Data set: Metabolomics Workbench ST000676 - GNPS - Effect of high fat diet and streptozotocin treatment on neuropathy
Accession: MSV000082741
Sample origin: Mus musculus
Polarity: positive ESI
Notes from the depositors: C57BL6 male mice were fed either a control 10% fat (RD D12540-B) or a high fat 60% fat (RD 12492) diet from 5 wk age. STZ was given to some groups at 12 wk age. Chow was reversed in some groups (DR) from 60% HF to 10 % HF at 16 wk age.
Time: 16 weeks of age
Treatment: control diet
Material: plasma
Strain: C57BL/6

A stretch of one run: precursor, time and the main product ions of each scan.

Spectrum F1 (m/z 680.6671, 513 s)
mz <- c(59.063, 439.208, 495.265, 551.331, 604.601, 607.392, 662.647, 663.454, 680.667)
height <- c(12, 2, 7, 9, 3, 15, 1, 51, 100)

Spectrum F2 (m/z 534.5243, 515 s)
mz <- c(143.119, 252.259, 252.273, 264.272, 270.289, 282.277, 294.280, 302.157, 397.038, 439.116, 439.141, 504.490, 504.519, 516.509, 516.542, 517.239, 517.336, 532.799, 532.832, 534.521)
height <- c(1, 1, 1, 17, 1, 3, 4, 1, 1, 1, 1, 1, 2, 15, 2, 1, 2, 1, 1, 100)

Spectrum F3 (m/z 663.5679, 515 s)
mz <- c(203.171, 233.226, 277.212, 287.276, 295.226, 369.351, 383.138, 439.190, 439.213, 495.268, 549.459, 551.327, 607.392, 645.560, 645.581, 646.596, 661.323)
height <- c(3, 2, 6, 3, 11, 64, 2, 6, 15, 61, 4, 64, 100, 4, 2, 2, 3)

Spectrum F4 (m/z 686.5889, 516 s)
mz <- c(113.132, 149.023, 167.033, 205.083, 261.149, 279.159, 385.332, 391.284, 408.307, 621.368, 635.396, 651.403, 651.586, 651.611, 669.396, 669.591, 686.587)
height <- c(3, 30, 8, 9, 3, 34, 6, 100, 3, 2, 3, 2, 3, 3, 2, 2, 89)

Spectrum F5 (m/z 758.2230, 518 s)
mz <- c(147.065, 184.072, 207.033, 221.083, 281.051, 295.105, 326.965, 341.019, 355.069, 415.037, 429.087, 503.106, 758.224)
height <- c(1, 11, 1, 2, 12, 1, 1, 5, 4, 4, 7, 10, 100)

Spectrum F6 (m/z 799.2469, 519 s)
mz <- c(59.063, 113.129, 149.024, 150.030, 167.030, 184.071, 219.172, 279.159, 391.283, 392.288, 392.331, 408.293, 409.324, 521.480, 543.428, 636.606, 737.449, 756.521, 780.552, 781.675, 796.741, 799.246)
height <- c(5, 1, 5, 1, 1, 2, 1, 3, 24, 18, 1, 1, 1, 1, 1, 2, 5, 1, 1, 2, 1, 100)

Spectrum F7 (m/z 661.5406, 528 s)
mz <- c(301.142, 369.342, 383.132, 383.150, 383.321, 383.349, 405.297, 433.320, 439.384, 461.363, 489.389, 579.286, 643.667, 661.537)
height <- c(11, 1, 1, 2, 1, 1, 1, 1, 3, 2, 1, 2, 1, 100)

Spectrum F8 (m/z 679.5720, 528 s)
mz <- c(59.065, 161.131, 175.150, 215.185, 243.214, 259.240, 293.211, 311.223, 369.353, 511.246, 581.516, 581.589, 618.159, 619.161, 619.191, 661.558, 661.647, 662.452, 679.563)
height <- c(2, 4, 3, 2, 4, 3, 17, 16, 100, 3, 3, 4, 5, 5, 15, 2, 2, 3, 67)

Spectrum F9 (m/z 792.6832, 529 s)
mz <- c(88.113, 184.072, 308.302, 369.354, 493.388, 565.810, 607.540, 607.561, 607.580, 651.530, 705.508, 734.561, 757.474, 757.602, 757.708, 762.487, 775.592, 792.682)
height <- c(14, 1, 1, 1, 1, 1, 1, 2, 3, 3, 1, 1, 1, 1, 1, 1, 1, 100)

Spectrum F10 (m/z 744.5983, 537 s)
mz <- c(147.114, 149.130, 163.149, 175.149, 177.163, 197.080, 203.176, 231.101, 237.112, 263.125, 359.223, 369.350, 531.495, 577.430, 603.524, 629.544, 645.493, 671.512, 709.543, 727.566, 727.624, 744.588)
height <- c(1, 1, 1, 1, 1, 17, 1, 1, 2, 1, 1, 15, 1, 1, 2, 1, 1, 1, 2, 19, 1, 100)

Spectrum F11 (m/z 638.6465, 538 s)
mz <- c(266.289, 268.296, 283.259, 284.294, 301.129, 302.311, 335.184, 339.291, 355.324, 453.129, 509.179, 565.230, 565.261, 566.255, 602.622, 603.550, 603.609, 620.635, 621.309, 621.587, 621.644, 638.642)
height <- c(2, 2, 1, 4, 2, 3, 2, 2, 3, 2, 7, 2, 4, 2, 2, 2, 2, 38, 40, 10, 2, 100)

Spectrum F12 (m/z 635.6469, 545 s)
mz <- c(59.063, 245.223, 263.238, 266.284, 267.189, 267.288, 268.297, 269.304, 337.272, 339.294, 357.199, 369.383, 553.494, 600.531, 603.578, 617.594, 617.646, 618.430, 618.611, 618.642, 633.629, 635.651)
height <- c(2, 1, 1, 4, 3, 3, 1, 2, 9, 1, 1, 2, 2, 1, 2, 23, 10, 5, 3, 1, 1, 100)
